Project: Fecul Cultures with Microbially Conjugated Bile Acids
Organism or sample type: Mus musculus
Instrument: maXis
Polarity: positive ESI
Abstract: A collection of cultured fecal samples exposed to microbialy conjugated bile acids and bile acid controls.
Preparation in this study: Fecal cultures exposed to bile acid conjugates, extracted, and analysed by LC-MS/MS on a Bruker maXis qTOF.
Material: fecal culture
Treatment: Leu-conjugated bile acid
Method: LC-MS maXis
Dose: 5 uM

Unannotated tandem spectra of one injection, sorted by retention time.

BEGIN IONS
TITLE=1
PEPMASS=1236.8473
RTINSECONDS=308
424.3041 100
830.5779 29
813.5507 29
425.3077 24
831.5804 17
814.5552 16
835.5332 11
389.2669 11
832.5881 5
815.5546 4
353.2462 4
407.2788 4
426.3098 3
429.2589 3
390.2691 3
END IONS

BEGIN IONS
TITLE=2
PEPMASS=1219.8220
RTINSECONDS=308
813.5543 100
389.2679 61
814.5580 54
353.2471 22
390.2714 16
815.5596 15
371.2567 12
795.5422 10
407.2795 8
354.2496 6
796.5463 4
372.2613 3
335.2366 3
816.5645 2
391.2739 2
END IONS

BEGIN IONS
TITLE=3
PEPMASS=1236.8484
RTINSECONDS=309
424.3037 100
813.5502 30
830.5778 29
425.3069 25
831.5813 17
814.5539 16
389.2664 12
835.5334 10
353.2449 6
832.5876 5
815.5562 5
407.2774 4
429.2595 4
426.3086 3
390.2712 3
371.2563 2
END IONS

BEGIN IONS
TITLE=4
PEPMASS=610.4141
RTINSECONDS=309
353.2469 100
389.2667 59
371.2562 59
335.2362 30
354.2502 26
271.1667 19
390.2697 13
372.2596 12
245.1501 11
317.2278 6
336.2386 6
391.2755 5
355.2535 4
246.1572 3
311.1966 3
272.1691 3
253.1636 3
285.1825 3
407.2787 3
297.1898 3
193.1256 2
END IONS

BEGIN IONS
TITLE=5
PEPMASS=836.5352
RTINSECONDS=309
429.2580 100
430.2608 32
447.2684 26
448.2708 9
353.2449 5
431.2632 4
836.5344 4
389.2685 3
354.2485 3
390.2655 2
END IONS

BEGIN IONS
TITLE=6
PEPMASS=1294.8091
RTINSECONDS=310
835.5297 100
836.5347 51
837.5355 12
831.5754 12
888.5298 11
424.2998 10
893.4897 10
830.5748 10
429.2558 10
487.2161 7
889.5338 6
890.5260 5
832.5807 4
447.2729 4
425.3031 4
482.2669 3
430.2686 2
891.5452 2
END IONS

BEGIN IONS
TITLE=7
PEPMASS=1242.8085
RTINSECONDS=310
835.5327 100
429.2564 50
836.5364 48
425.3064 23
424.3016 21
837.5398 21
430.2679 18
447.2698 14
832.5767 8
831.5799 7
426.3094 6
407.2739 5
391.2680 5
408.2757 4
431.2717 4
838.5281 3
390.2731 3
814.5728 3
815.5732 3
833.5841 3
835.4413 2
389.2563 2
END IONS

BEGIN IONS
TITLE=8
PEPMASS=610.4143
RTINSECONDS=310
353.2477 100
389.2697 39
371.2577 36
335.2362 21
354.2541 20
187.0927 14
271.1727 13
390.2733 12
391.2712 11
372.2650 10
245.1547 9
246.1566 6
407.2907 6
336.2313 6
309.1700 5
317.2297 5
239.1255 5
190.1316 5
201.0945 5
201.0697 4
200.0119 4
208.0154 4
END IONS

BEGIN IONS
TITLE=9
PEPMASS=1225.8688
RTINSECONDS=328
817.5780 100
818.5822 55
373.2716 54
374.2747 14
819.5859 14
355.2617 13
799.5688 13
391.2821 7
800.5725 7
356.2637 4
781.5585 3
820.5878 2
392.2851 2
END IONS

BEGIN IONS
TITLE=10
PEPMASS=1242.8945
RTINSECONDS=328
817.5782 100
426.3187 91
834.6045 56
818.5818 55
835.6094 29
427.3223 22
373.2713 14
819.5854 14
839.5644 9
836.6106 8
391.2829 4
799.5696 4
355.2595 4
374.2752 4
428.3252 3
431.2747 2
820.5892 2
END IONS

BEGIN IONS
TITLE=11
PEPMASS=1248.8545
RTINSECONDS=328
839.5640 100
840.5698 54
431.2763 45
818.5856 34
426.3204 31
427.3224 24
819.5871 21
841.5677 15
835.6110 14
817.5834 13
432.2797 10
836.6149 9
373.2734 8
820.5924 8
428.3243 7
842.5797 5
837.6183 4
834.6046 4
449.2900 3
355.2660 3
374.2783 3
391.2816 3
END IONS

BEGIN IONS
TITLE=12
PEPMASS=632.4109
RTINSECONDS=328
355.2628 100
373.2748 30
356.2625 26
465.2482 14
431.2782 14
374.2712 12
483.2625 8
466.2569 8
448.2388 7
428.2662 7
432.2851 5
632.4179 5
428.7747 5
337.2500 4
623.3923 4
261.1858 4
126.0262 3
391.2854 3
357.2624 3
411.2496 3
273.1798 3
161.1299 3
END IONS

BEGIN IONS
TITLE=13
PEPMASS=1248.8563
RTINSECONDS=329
839.5590 100
431.2729 56
840.5652 56
427.3209 28
426.3170 27
818.5800 21
819.5893 20
432.2764 16
841.5641 14
817.5756 13
374.2708 10
428.3261 9
836.6091 9
835.5957 8
373.2726 6
834.6035 5
820.5947 5
356.2622 3
433.2814 3
842.5698 3
355.2592 3
837.5972 3
END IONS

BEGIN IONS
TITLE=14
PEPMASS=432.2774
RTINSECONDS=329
432.2798 100
355.2669 10
213.1583 6
160.1200 6
377.2014 6
95.0458 5
133.0964 5
221.1541 5
405.1852 5
109.1005 5
161.1318 5
121.1006 5
191.0618 5
241.2036 5
358.1302 5
139.0057 5
159.1110 5
189.7864 5
206.0553 5
230.1232 5
214.1633 4
END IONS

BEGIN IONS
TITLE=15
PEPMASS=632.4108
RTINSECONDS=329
355.2628 100
373.2725 54
356.2625 27
431.2805 24
374.2785 20
465.2505 17
337.2588 9
401.2554 8
223.0869 7
440.2588 6
432.2691 6
449.2790 5
141.0873 5
222.1151 5
391.2825 5
201.1629 5
427.2607 5
227.1041 5
311.1474 5
369.2197 4
184.1136 4
624.3960 4
END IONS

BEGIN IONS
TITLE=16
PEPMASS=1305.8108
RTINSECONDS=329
897.5170 100
489.2318 64
898.5186 52
839.5625 44
840.5622 42
899.5199 39
841.5662 22
900.5201 19
491.2326 16
490.2373 15
431.2763 8
861.5394 8
842.5673 7
901.5256 5
862.5536 5
432.2679 4
895.5681 4
893.5665 4
896.5456 3
894.5634 3
434.2827 3
1269.8247 2
END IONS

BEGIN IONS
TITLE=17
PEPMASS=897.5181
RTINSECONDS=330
489.2294 100
491.2288 32
490.2342 30
432.2804 14
861.5532 14
431.2677 14
897.5104 9
123.0429 8
492.2358 7
839.5484 7
195.0907 6
263.1359 6
262.0998 6
387.1551 6
323.1803 6
355.2559 6
131.0663 6
524.2190 5
END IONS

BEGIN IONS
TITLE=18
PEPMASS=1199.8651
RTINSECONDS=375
807.5677 100
415.2779 96
808.5703 57
416.2809 25
809.5734 15
433.2906 13
434.2932 3
417.2838 3
810.5749 3
END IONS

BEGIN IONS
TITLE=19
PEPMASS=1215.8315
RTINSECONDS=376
823.5368 100
824.5427 54
431.2515 31
825.5494 14
432.2581 8
826.5440 5
433.2498 2
END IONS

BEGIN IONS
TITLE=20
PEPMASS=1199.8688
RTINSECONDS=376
807.5760 100
415.2819 99
808.5797 52
416.2860 28
433.2928 14
809.5830 14
417.2881 4
434.2974 4
810.5860 3
END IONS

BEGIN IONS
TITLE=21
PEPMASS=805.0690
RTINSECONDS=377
415.2818 100
416.2861 17
433.2926 14
357.2784 8
410.3233 5
608.9235 4
608.4216 3
375.2906 3
434.2972 3
358.2834 2
END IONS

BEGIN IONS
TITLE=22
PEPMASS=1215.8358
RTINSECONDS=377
823.5372 100
824.5427 51
431.2531 26
825.5476 10
432.2551 9
826.5485 4
827.5272 3
END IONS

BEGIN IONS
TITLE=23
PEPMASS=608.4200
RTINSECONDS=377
357.2789 100
358.2830 22
183.1034 7
181.1223 5
359.2869 5
403.2777 4
449.2575 4
189.1579 4
467.2611 4
203.1791 3
321.2489 3
195.1388 3
197.1512 3
403.7728 3
218.0986 3
207.1405 3
375.2946 3
199.0925 3
147.1190 3
216.1800 3
217.1792 3
431.2436 3
END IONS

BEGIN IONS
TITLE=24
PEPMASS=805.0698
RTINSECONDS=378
415.2809 100
416.2840 18
433.2910 14
357.2783 8
410.3249 4
608.9208 3
608.4200 3
375.2874 2
434.2977 2
END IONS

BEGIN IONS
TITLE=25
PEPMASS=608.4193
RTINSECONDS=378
357.2772 100
358.2789 28
431.2430 8
608.4153 8
467.2756 5
339.2635 5
221.1558 5
307.1519 5
237.1073 4
195.1378 4
197.1165 4
359.2792 4
167.1061 4
211.1006 4
403.2816 4
394.2621 3
468.2768 3
215.1635 3
590.4222 3
415.2968 3
450.2664 3
449.2475 3
END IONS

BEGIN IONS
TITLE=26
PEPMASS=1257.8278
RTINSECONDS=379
473.2394 100
475.2376 35
474.2452 27
865.5353 18
866.5415 10
867.5345 8
476.2430 7
471.2206 4
868.5317 2
863.5161 2
829.5438 2
END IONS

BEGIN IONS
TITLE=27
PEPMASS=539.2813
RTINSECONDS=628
282.2766 100
283.2792 43
281.2909 27
299.3036 24
295.1519 14
193.0829 12
123.0389 12
183.0573 11
195.0947 11
181.0813 10
237.1056 8
284.2897 8
293.1699 8
235.1282 7
223.0911 7
277.0995 6
135.1146 6
281.0944 6
310.3020 6
279.1200 6
191.1331 6
183.1409 6
END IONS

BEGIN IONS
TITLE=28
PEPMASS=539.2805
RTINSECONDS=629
282.2782 100
299.3067 83
281.2930 47
537.5356 30
300.3091 29
253.1060 26
537.2973 25
237.1066 23
283.2800 22
209.0751 20
295.1534 19
539.2849 18
181.0835 17
180.0739 17
195.1000 17
251.1251 15
309.1656 14
123.0391 14
193.0796 13
238.1099 11
407.2172 11
407.3024 10
END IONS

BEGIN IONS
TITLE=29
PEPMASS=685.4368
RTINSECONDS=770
685.4363 100
123.0406 10
237.1119 8
365.1577 8
329.1593 7
307.1487 7
267.1222 6
137.0510 6
197.0741 6
211.0935 5
323.1486 5
181.0879 5
383.1742 5
194.0452 5
165.0506 5
327.1451 5
255.1217 4
385.1831 4
311.1419 4
326.1626 4
295.1594 4
253.1396 4
END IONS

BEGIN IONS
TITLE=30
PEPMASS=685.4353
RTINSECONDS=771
685.4316 100
195.0961 16
251.1267 9
123.0404 9
197.0788 8
137.0593 6
325.1629 6
237.1118 6
209.0754 5
179.1030 5
329.1544 5
403.1865 5
177.0861 5
183.0615 4
683.3621 4
181.0891 4
223.0905 4
381.1846 4
253.0836 3
295.1601 3
365.1971 3
297.1378 3
END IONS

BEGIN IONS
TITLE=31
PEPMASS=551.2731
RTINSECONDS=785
193.0786 100
267.1173 83
181.0852 73
237.1114 71
251.1241 70
223.0934 57
277.1387 54
235.1308 51
293.1354 50
163.0690 46
295.1101 45
309.1637 45
549.3553 44
193.1934 41
175.1117 39
425.2104 38
191.1035 37
153.0885 37
549.4012 36
549.2703 34
123.0398 34
220.1410 34
END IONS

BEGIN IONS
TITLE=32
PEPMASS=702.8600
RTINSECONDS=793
226.9501 100
158.9602 24
227.9592 19
184.0739 11
563.5125 10
362.9263 8
270.9800 8
133.9864 8
253.1014 6
129.1001 6
144.1088 6
294.9313 6
123.0182 5
285.1287 5
430.8928 5
309.1350 5
462.8705 5
367.0125 5
328.1336 5
335.1591 5
106.9676 5
167.1079 5
END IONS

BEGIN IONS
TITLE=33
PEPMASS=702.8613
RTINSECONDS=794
226.9493 100
158.9630 25
362.9240 11
563.5092 9
430.9057 8
184.0701 6
227.9516 6
193.0865 5
271.1115 5
159.9663 5
228.9542 5
337.0683 5
174.9355 4
177.1593 4
295.1221 4
498.9090 4
383.1927 4
430.8254 4
560.5063 4
213.1095 4
256.9812 4
133.0849 4
END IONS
